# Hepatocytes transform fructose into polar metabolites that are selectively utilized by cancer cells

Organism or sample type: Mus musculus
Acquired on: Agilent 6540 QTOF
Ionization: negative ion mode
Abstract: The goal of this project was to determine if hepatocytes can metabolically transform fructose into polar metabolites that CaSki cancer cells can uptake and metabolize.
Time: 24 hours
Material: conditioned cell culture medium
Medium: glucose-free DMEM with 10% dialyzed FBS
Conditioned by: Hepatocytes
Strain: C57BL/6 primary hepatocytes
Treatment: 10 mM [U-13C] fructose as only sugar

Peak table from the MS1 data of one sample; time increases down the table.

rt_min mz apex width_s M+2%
2.82 1288.588 7.5e2 11 -
2.82 269.951 7.1e2 17 -
2.84 313.912 1.5e3 6 -
2.84 250.943 1.4e3 66 -
2.84 115.007 1.1e3 7 -
2.84 373.990 1.1e3 13 -
2.84 186.974 1.0e3 40 -
2.84 666.791 9.9e2 16 -
2.84 364.882 8.4e2 27 -
2.85 207.949 2.5e3 8 -
2.85 185.971 2.2e3 20 -
2.85 379.889 1.1e3 8 -
2.85 485.853 1.0e3 12 -
2.85 205.866 9.5e2 13 -
2.85 461.043 8.1e2 11 -
2.85 803.744 8.0e2 5 -
2.85 383.108 7.4e2 7 -
2.87 562.875 1.8e3 69 -
2.87 273.922 1.4e3 10 -
2.87 1015.684 1.4e3 24 -
2.87 348.038 1.3e3 10 -
2.87 416.846 8.8e2 19 -
2.87 292.142 8.0e2 8 -
2.87 135.946 7.8e2 7 -
2.87 761.253 7.5e2 10 -
2.89 417.075 1.7e3 9 -
2.89 613.301 1.6e3 8 -
2.89 147.967 1.0e3 15 -
2.90 443.960 8.2e2 6 -
2.90 214.834 7.8e2 7 -
2.90 898.733 7.6e2 14 -
2.92 772.258 1.4e3 19 -
2.92 338.907 1.2e3 15 -
2.92 972.701 7.9e2 4 -
2.92 350.125 7.6e2 10 -
2.94 336.903 2.4e3 22 -
2.94 301.061 2.1e3 9 -
2.94 368.892 1.8e3 11 -
2.94 227.204 8.9e2 20 -
2.94 1222.611 8.4e2 22 -
2.94 304.069 7.2e2 8 -
2.94 434.391 7.0e2 6 -
2.94 328.907 6.9e2 9 -
2.94 1118.661 6.8e2 9 -
2.95 1003.677 1.7e3 30 -
2.95 754.077 1.1e3 10 -
2.95 1085.315 9.1e2 5 -
2.95 739.763 8.8e2 13 -
2.95 1301.568 7.4e2 13 -
2.95 194.874 7.3e2 5 -
2.97 873.380 1.3e3 14 -
2.97 686.782 1.1e3 11 -
2.97 1038.668 8.8e2 35 -
2.97 984.176 8.1e2 20 -
2.97 1071.983 8.0e2 6 -
2.97 244.909 7.8e2 8 -
2.97 456.842 7.1e2 16 -
2.97 95.061 6.9e2 9 -
2.97 1016.677 6.9e2 8 -
2.99 314.904 2.6e3 27 -
2.99 686.279 1.8e3 33 -
2.99 944.023 1.2e3 15 -
2.99 683.449 9.8e2 11 -
2.99 979.349 9.3e2 12 -
2.99 99.043 9.3e2 18 -
2.99 840.707 8.0e2 9 -
2.99 196.939 7.9e2 14 -
2.99 909.038 7.5e2 12 -
2.99 378.999 7.3e2 8 -
3.00 178.073 2.7e3 12 -
3.00 271.118 2.1e3 12 -
3.00 119.037 1.4e3 14 -
3.00 428.841 1.2e3 21 -
3.00 683.443 1.0e3 16 -
3.00 218.105 9.9e2 19 -
3.00 1076.658 8.7e2 24 -
3.00 316.012 8.0e2 10 -
3.00 176.844 7.3e2 6 -
3.02 931.707 2.3e3 11 -
3.02 1142.628 1.6e3 34 -
3.02 483.951 1.3e3 22 -
3.02 838.055 1.2e3 9 -
3.02 444.981 1.1e3 13 -
3.02 549.924 1.1e3 18 -
3.02 107.936 9.5e2 20 -
3.02 294.179 7.7e2 6 -
3.04 115.005 1.9e3 13 -
3.04 59.012 1.4e3 12 -
3.04 151.040 1.3e3 7 -
3.04 860.400 1.1e3 9 -
3.04 214.837 8.5e2 37 -
3.04 343.902 8.1e2 18 -
3.05 401.380 2.6e3 7 -
3.05 232.030 2.4e3 15 -
3.05 230.941 2.2e3 32 -
3.05 272.022 2.0e3 23 -
3.05 99.008 1.8e3 13 -
3.05 131.969 9.4e2 19 -
3.05 149.049 9.4e2 10 -
3.05 395.063 9.2e2 9 -
